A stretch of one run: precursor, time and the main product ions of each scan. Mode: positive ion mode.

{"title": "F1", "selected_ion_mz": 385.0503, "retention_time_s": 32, "peaks": [[136.9408,45.3],[138.9413,2.5],[144.9319,7.5],[160.9012,10.6],[264.1050,6.8],[300.1760,10.8],[303.0532,64.6],[303.0996,18.2],[303.1273,3.6],[325.0307,73.9],[325.1658,15.1],[343.1117,11.6],[368.2699,16.0],[385.0535,100.0]]}

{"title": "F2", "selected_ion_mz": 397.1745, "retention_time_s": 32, "peaks": [[119.0880,13.2],[136.9356,3.3],[148.9979,2.4],[150.0264,2.4],[157.1058,5.6],[176.8809,2.0],[233.1590,2.3],[257.0789,3.2],[299.0986,2.6],[299.1621,2.6],[337.2152,2.7],[339.1033,1.8],[380.2075,5.8],[397.1776,100.0]]}

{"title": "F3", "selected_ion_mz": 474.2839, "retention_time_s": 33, "peaks": [[59.0633,32.7],[88.1138,100.0],[457.3182,12.7]]}

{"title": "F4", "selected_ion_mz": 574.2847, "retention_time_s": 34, "peaks": [[104.1084,3.6],[120.9639,1.7],[160.1328,2.0],[287.0737,3.1],[347.0935,2.5],[348.0421,2.4],[410.1613,2.5],[454.1620,3.7],[513.1771,2.1],[514.1373,3.5],[514.1815,21.8],[515.2167,31.2],[557.3948,5.7],[574.2864,100.0]]}

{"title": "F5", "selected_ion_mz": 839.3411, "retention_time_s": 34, "peaks": [[425.1360,29.2],[453.1668,100.0],[839.3389,10.3]]}

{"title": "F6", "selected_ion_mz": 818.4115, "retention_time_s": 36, "peaks": [[119.0858,10.9],[281.1385,5.3],[387.1796,22.7],[404.2061,14.0],[415.2116,100.0],[432.2381,49.5],[818.4100,21.9]]}

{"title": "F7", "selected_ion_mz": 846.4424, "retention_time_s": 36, "peaks": [[119.0859,12.7],[135.0806,4.2],[281.1389,9.4],[415.2105,100.0],[432.2369,42.1],[846.4400,16.0]]}

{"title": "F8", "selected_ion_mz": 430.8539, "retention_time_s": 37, "peaks": [[107.0855,4.7],[119.0843,43.9],[133.0644,100.0],[135.0795,23.8],[187.1102,24.9],[279.1217,34.2],[297.1293,66.6],[414.1883,69.4],[415.1971,37.1],[415.2158,27.8]]}

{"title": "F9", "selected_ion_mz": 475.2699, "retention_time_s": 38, "peaks": [[59.0628,10.7],[60.0672,3.4],[60.0822,1.1],[89.1198,1.8],[119.0855,3.6],[120.0829,0.7],[135.0836,1.6],[146.9779,0.7],[354.9293,1.2],[415.2187,0.6],[415.2776,2.5],[416.2158,2.5],[458.2179,2.3],[475.2770,100.0]]}

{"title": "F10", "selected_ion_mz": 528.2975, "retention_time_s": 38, "peaks": [[119.0859,43.5],[135.0791,14.7],[239.1456,4.0],[281.1387,13.7],[327.1949,5.0],[415.2120,100.0],[453.1686,7.4],[511.3456,6.2],[528.2953,38.7]]}

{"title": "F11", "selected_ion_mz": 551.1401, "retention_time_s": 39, "peaks": [[453.1671,100.0],[551.1415,10.0]]}

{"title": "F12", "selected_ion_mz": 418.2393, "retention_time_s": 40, "peaks": [[91.0582,5.3],[107.0895,4.2],[119.0846,100.0],[120.0894,84.1],[121.0924,24.7],[122.0968,6.6],[133.0625,6.3],[135.0798,8.2],[136.0826,4.1],[137.0866,6.3],[212.1207,8.0],[249.1069,5.7],[383.2184,8.0],[401.3293,9.8]]}

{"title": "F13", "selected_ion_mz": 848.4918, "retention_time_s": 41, "peaks": [[119.0853,16.9],[120.0887,6.6],[135.0800,4.5],[281.1377,6.8],[282.1409,5.3],[415.2111,68.9],[416.2149,100.0],[417.2180,65.4],[432.2379,33.5],[433.2411,48.5],[434.2442,32.5]]}

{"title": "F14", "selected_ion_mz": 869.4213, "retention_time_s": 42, "peaks": [[453.1667,42.4],[454.1710,62.4],[455.1683,100.0]]}

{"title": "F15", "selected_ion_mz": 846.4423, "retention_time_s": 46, "peaks": [[119.0859,10.0],[135.0804,3.0],[281.1384,7.1],[415.2104,100.0],[432.2369,33.1],[846.4388,11.8]]}

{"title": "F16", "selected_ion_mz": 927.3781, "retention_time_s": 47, "peaks": [[453.1654,71.1],[513.1365,3.6],[513.1775,100.0],[867.3628,47.1],[927.3812,41.5]]}

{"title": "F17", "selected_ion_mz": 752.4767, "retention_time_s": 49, "peaks": [[119.0865,12.0],[135.0807,3.2],[281.1382,7.0],[303.2314,3.2],[415.2118,100.0],[432.2393,23.6],[752.4714,3.8]]}

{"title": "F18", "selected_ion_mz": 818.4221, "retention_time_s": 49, "peaks": [[119.0862,4.4],[331.1328,10.1],[387.1922,100.0],[404.2167,32.1],[415.2129,46.6],[432.2343,18.1],[765.3277,9.9],[818.4213,20.9]]}

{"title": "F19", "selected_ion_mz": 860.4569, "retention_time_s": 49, "peaks": [[119.0864,8.4],[133.1003,3.7],[281.1379,5.4],[295.1509,4.2],[415.2139,22.7],[429.2285,100.0],[432.2340,9.5],[446.2549,63.7],[860.4636,9.5]]}

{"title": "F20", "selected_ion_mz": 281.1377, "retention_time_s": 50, "peaks": [[69.0356,8.9],[79.0563,4.1],[91.0544,3.9],[98.9763,4.7],[105.0705,16.1],[107.0855,18.4],[113.0674,8.3],[119.0871,3.9],[133.0650,100.0],[135.0812,53.3],[147.0654,9.2],[158.9979,4.1],[263.1305,4.1],[263.2377,5.0]]}

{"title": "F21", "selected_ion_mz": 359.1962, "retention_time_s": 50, "peaks": [[88.0223,2.7],[110.9737,2.4],[116.0517,4.8],[211.9621,2.5],[218.0627,2.5],[239.9597,2.0],[257.9667,2.6],[341.1765,60.2],[342.0967,10.7],[342.2405,5.5],[359.1975,100.0]]}

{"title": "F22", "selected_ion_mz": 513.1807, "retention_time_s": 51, "peaks": [[185.0139,2.3],[191.0345,2.4],[207.0333,1.8],[229.0588,2.8],[233.0463,6.1],[263.0691,2.6],[277.0735,1.9],[289.0773,6.4],[319.0892,6.6],[370.1513,1.7],[379.1053,10.4],[453.1569,44.4],[496.3812,2.0],[513.1796,100.0]]}

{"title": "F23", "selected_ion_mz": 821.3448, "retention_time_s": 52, "peaks": [[407.1372,13.0],[407.1835,28.9],[437.1937,49.2],[453.1672,100.0],[821.3422,8.4]]}

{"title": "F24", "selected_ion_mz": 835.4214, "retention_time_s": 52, "peaks": [[421.2201,100.0],[437.1919,24.6],[439.2234,4.6],[453.1658,3.5],[835.4186,46.8]]}

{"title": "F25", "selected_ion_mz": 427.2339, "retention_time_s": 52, "peaks": [[59.0644,25.1],[89.0657,5.7],[99.0838,1.5],[133.0857,4.3],[159.0707,0.9],[177.1101,14.0],[410.2229,3.0],[410.3192,21.5],[427.2380,100.0]]}

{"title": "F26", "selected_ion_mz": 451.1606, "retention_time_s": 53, "peaks": [[119.0874,2.7],[165.0316,4.3],[175.0139,4.8],[275.0651,3.5],[313.1204,2.6],[331.1287,18.5],[339.0378,4.6],[377.0886,8.1],[387.1940,5.4],[391.1615,4.7],[395.0984,26.8],[433.1564,9.8],[434.1801,20.2],[451.1620,100.0]]}

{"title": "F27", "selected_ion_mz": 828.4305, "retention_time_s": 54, "peaks": [[119.0856,15.3],[217.1230,3.7],[247.1356,3.6],[263.1278,15.6],[281.1315,3.7],[397.2007,86.2],[414.2267,100.0],[415.2077,31.4],[432.2398,14.7],[460.2701,3.0],[768.3479,9.2],[828.4304,14.1]]}

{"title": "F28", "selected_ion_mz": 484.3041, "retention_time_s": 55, "peaks": [[88.1130,40.2],[100.1160,1.8],[133.0674,1.6],[230.2490,1.7],[283.1802,1.3],[397.1991,1.8],[449.3685,2.3],[467.3494,2.9],[482.7602,2.3],[484.3064,100.0]]}

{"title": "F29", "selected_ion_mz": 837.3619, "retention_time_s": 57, "peaks": [[422.2008,6.4],[423.1554,76.6],[437.1915,4.2],[438.1982,3.2],[453.1669,100.0],[495.2121,53.9],[837.3663,26.2]]}

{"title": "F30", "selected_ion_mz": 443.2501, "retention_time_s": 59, "peaks": [[59.0629,17.4],[100.1118,3.5],[101.1152,3.1],[119.0841,8.8],[135.0798,2.0],[147.1190,3.2],[264.1363,2.1],[365.1720,12.3],[365.1859,8.4],[383.1440,4.3],[383.1734,6.0],[383.1965,4.3],[383.2208,6.9],[443.2526,100.0]]}

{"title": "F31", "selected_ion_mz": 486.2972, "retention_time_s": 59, "peaks": [[88.0745,1.8],[88.1126,51.7],[173.1353,4.4],[365.1360,1.8],[371.1544,2.8],[383.1496,11.3],[384.1530,5.7],[384.2139,1.9],[391.2852,2.9],[451.3299,7.1],[469.2143,3.1],[469.2523,13.8],[469.2728,3.1],[486.2985,100.0]]}

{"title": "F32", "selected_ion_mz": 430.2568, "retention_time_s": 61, "peaks": [[88.1128,100.0],[119.0866,3.3],[133.0648,19.2],[251.1281,7.8],[279.1197,11.6],[413.2003,18.9],[413.2823,4.7],[430.2589,62.2]]}

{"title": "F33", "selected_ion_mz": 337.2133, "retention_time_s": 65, "peaks": [[59.0632,18.5],[98.9744,3.0],[117.0732,2.2],[123.1132,3.0],[131.0757,3.1],[133.0629,14.1],[157.0910,1.7],[159.1176,2.6],[187.1106,7.4],[216.9457,1.9],[258.9638,3.3],[277.0995,3.4],[279.0946,6.8],[337.2114,100.0]]}

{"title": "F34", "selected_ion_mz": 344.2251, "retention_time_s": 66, "peaks": [[106.0492,5.0],[152.0652,7.6],[153.0695,5.0],[174.9858,6.3],[215.0250,13.7],[233.0357,12.6],[251.0007,8.5],[251.0478,5.1],[327.0178,4.7],[327.0777,100.0],[327.2016,14.7],[327.2639,5.5],[327.2984,8.6],[344.2261,36.8]]}

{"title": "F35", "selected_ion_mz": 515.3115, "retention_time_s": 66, "peaks": [[59.0622,5.1],[59.0722,2.5],[100.1157,10.0],[102.1294,1.1],[119.0838,0.8],[135.0808,3.3],[191.0833,4.0],[282.1441,8.4],[305.1519,5.0],[416.2078,2.9],[457.2852,12.2],[515.3115,100.0]]}

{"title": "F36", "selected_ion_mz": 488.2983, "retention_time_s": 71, "peaks": [[119.0847,29.8],[133.0631,16.9],[135.0775,19.2],[147.0717,12.0],[165.0885,19.6],[277.1072,20.1],[277.2168,32.1],[321.2402,14.8],[337.1608,19.2],[359.2103,58.5],[415.2112,98.5],[471.2769,27.5],[471.3333,100.0],[488.3013,64.5]]}

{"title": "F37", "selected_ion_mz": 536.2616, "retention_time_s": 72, "peaks": [[105.0689,18.9],[129.0569,5.1],[260.9972,5.2],[279.1273,17.7],[281.0568,4.9],[337.0203,18.9],[388.3534,3.8],[393.0848,40.1],[399.1774,13.9],[449.1426,28.1],[449.1637,13.0],[519.2347,100.0],[519.3322,4.4],[536.2601,61.9]]}

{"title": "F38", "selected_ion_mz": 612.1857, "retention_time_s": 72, "peaks": [[215.1395,3.6],[223.0510,8.3],[279.1157,16.5],[335.1807,9.4],[483.0333,4.8],[539.1027,21.4],[595.1634,100.0],[612.1881,44.3]]}

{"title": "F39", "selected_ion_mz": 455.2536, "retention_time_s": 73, "peaks": [[59.0623,74.3],[104.1092,2.3],[119.0843,5.6],[395.1509,9.1],[455.2581,100.0]]}

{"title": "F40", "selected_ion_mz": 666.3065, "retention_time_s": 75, "peaks": [[104.1067,3.8],[184.0724,2.7],[367.1926,15.9],[423.2280,1.4],[487.1978,2.4],[502.3162,2.2],[503.1803,8.0],[520.3364,13.5],[547.2046,2.4],[550.2563,11.4],[550.2837,2.4],[568.3494,1.9],[606.2826,41.0],[666.3069,100.0]]}

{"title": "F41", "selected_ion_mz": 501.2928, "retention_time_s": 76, "peaks": [[59.0625,35.2],[119.0833,1.5],[419.1880,2.7],[440.2840,5.6],[470.7285,1.4],[484.2780,5.9],[501.2920,100.0]]}

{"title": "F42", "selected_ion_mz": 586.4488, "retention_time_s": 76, "peaks": [[89.0593,1.2],[133.0847,5.3],[177.1116,3.8],[199.2061,1.1],[327.1865,0.8],[415.2526,23.9],[527.2211,2.1],[569.4206,15.0],[586.4513,100.0]]}

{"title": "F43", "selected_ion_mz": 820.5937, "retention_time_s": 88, "peaks": [[133.0853,1.9],[177.1101,1.4],[459.2458,3.2],[518.3198,28.8],[542.3196,3.9],[635.3840,10.3],[803.5701,1.4],[820.5971,100.0]]}

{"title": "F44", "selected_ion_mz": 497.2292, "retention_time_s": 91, "peaks": [[104.1077,6.2],[124.9995,4.9],[184.0735,100.0],[185.0762,30.9],[479.3335,19.3]]}

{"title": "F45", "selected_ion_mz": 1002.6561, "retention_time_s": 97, "peaks": [[104.1071,0.7],[184.0725,0.6],[478.3253,0.8],[496.3370,5.4],[497.3515,1.0],[510.3545,1.1],[518.3195,3.9],[754.9899,1.6],[910.5281,0.6],[924.5693,1.4],[991.6689,17.5],[992.6959,0.7],[999.4301,1.7],[1002.6576,100.0]]}

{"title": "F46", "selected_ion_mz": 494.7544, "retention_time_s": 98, "peaks": [[104.1061,25.9],[183.0363,4.8],[184.0721,100.0],[229.0079,48.2],[423.3195,3.6],[435.1600,36.3],[449.1884,7.5],[477.2009,23.2],[478.3107,19.3]]}

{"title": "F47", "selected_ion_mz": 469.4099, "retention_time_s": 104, "peaks": [[89.0606,20.5],[90.0644,4.4],[133.0853,25.3],[134.0888,9.9],[177.1114,13.4],[178.1152,6.6],[195.1215,3.1],[239.1487,3.6],[283.1751,100.0],[284.1774,99.3],[452.3651,59.4]]}

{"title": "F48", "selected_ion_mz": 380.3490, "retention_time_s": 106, "peaks": [[89.0611,16.9],[133.0862,18.9],[151.0961,3.9],[177.1130,6.2],[195.1237,100.0],[363.3126,57.4]]}

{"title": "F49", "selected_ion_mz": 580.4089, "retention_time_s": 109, "peaks": [[104.1067,3.8],[184.0726,15.4],[504.3476,7.2],[522.3555,100.0],[580.4094,13.0]]}

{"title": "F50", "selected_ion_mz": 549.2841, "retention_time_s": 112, "peaks": [[59.0622,18.4],[104.1063,7.6],[162.9558,3.6],[184.0720,100.0],[185.0755,19.5],[437.1898,12.3],[445.2041,4.0],[489.2182,5.1],[489.2426,8.2],[490.2420,32.8],[493.2303,4.3],[531.3640,31.2],[547.5541,4.9],[547.5938,4.1]]}

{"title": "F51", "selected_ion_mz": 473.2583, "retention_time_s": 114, "peaks": [[59.0642,13.5],[146.9852,1.5],[177.1126,1.6],[221.1187,0.9],[316.1819,8.2],[319.1955,2.2],[413.3010,3.8],[455.3286,7.9],[456.2189,2.6],[456.3352,1.3],[456.3485,5.3],[473.2643,100.0]]}

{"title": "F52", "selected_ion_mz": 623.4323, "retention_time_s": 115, "peaks": [[184.0735,14.6],[185.0780,3.6],[343.1941,100.0],[361.1975,3.2],[522.3550,6.4]]}

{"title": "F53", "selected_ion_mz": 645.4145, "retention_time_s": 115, "peaks": [[305.2187,10.9],[365.1816,4.5],[462.3264,6.5],[462.3772,2.7],[487.2221,5.5],[585.1577,7.1],[585.1898,3.8],[585.2521,3.8],[585.2896,12.4],[585.4526,6.1],[586.3155,10.6],[603.4710,5.9],[609.3135,8.5],[645.4167,100.0]]}

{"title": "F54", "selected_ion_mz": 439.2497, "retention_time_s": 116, "peaks": [[319.1942,100.0],[337.2055,22.9],[379.2165,20.7],[439.2452,17.0]]}

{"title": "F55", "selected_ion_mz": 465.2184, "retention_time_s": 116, "peaks": [[119.0846,11.5],[131.0856,3.3],[197.0732,11.5],[220.1232,32.4],[223.1479,12.8],[225.0674,5.7],[235.1480,100.0],[237.1621,23.9],[259.0165,5.1],[281.1084,11.3],[299.1173,6.0],[313.1355,9.6],[331.1437,54.8],[465.2177,25.7]]}

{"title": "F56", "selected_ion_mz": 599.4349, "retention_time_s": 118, "peaks": [[184.0743,4.4],[219.1746,9.0],[319.1943,100.0],[337.2062,22.8],[435.1717,9.2],[453.1943,4.2],[470.2226,4.2],[470.2374,4.3],[479.1779,6.9],[510.3662,4.2],[511.3473,5.4],[512.3593,21.7],[526.2925,16.7],[529.3295,10.1]]}

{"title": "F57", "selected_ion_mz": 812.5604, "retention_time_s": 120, "peaks": [[473.2659,7.3],[510.3535,14.5],[511.3608,10.1],[532.3381,100.0]]}

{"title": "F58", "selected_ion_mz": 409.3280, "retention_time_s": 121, "peaks": [[113.1289,11.8],[149.0213,36.8],[150.0275,13.6],[151.0709,11.4],[165.0890,26.1],[168.1766,21.6],[177.0860,23.9],[196.1272,7.8],[253.2272,20.6],[265.1807,9.0],[280.1669,9.3],[392.2757,33.0],[392.3029,33.0],[409.3270,100.0]]}

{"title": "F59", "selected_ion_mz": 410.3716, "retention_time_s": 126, "peaks": [[57.0748,3.3],[59.0634,47.8],[71.0882,4.3],[113.1319,6.1],[115.0772,4.8],[149.0238,100.0],[167.0321,7.3],[261.1472,10.3],[279.1615,7.0],[393.2191,11.2],[393.2355,23.1],[393.2733,7.3],[393.3170,3.2],[410.3742,86.7]]}

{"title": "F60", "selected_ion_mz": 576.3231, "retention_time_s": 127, "peaks": [[88.1134,26.8],[119.0857,8.5],[133.0649,2.0],[263.1270,3.9],[307.1164,1.3],[397.1999,3.9],[411.1785,1.9],[433.1533,1.1],[531.2714,21.6],[576.3215,100.0]]}

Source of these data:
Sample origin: Rattus norvegicus
Study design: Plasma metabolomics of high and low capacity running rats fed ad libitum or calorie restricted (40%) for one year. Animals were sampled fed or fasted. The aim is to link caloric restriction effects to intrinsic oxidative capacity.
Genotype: high capacity runner
Feeding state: Fast
Time: 52 weeks of diet
Material: plasma
Method: reversed phase LC-QTOF
Treatment: caloric restriction 40%
Data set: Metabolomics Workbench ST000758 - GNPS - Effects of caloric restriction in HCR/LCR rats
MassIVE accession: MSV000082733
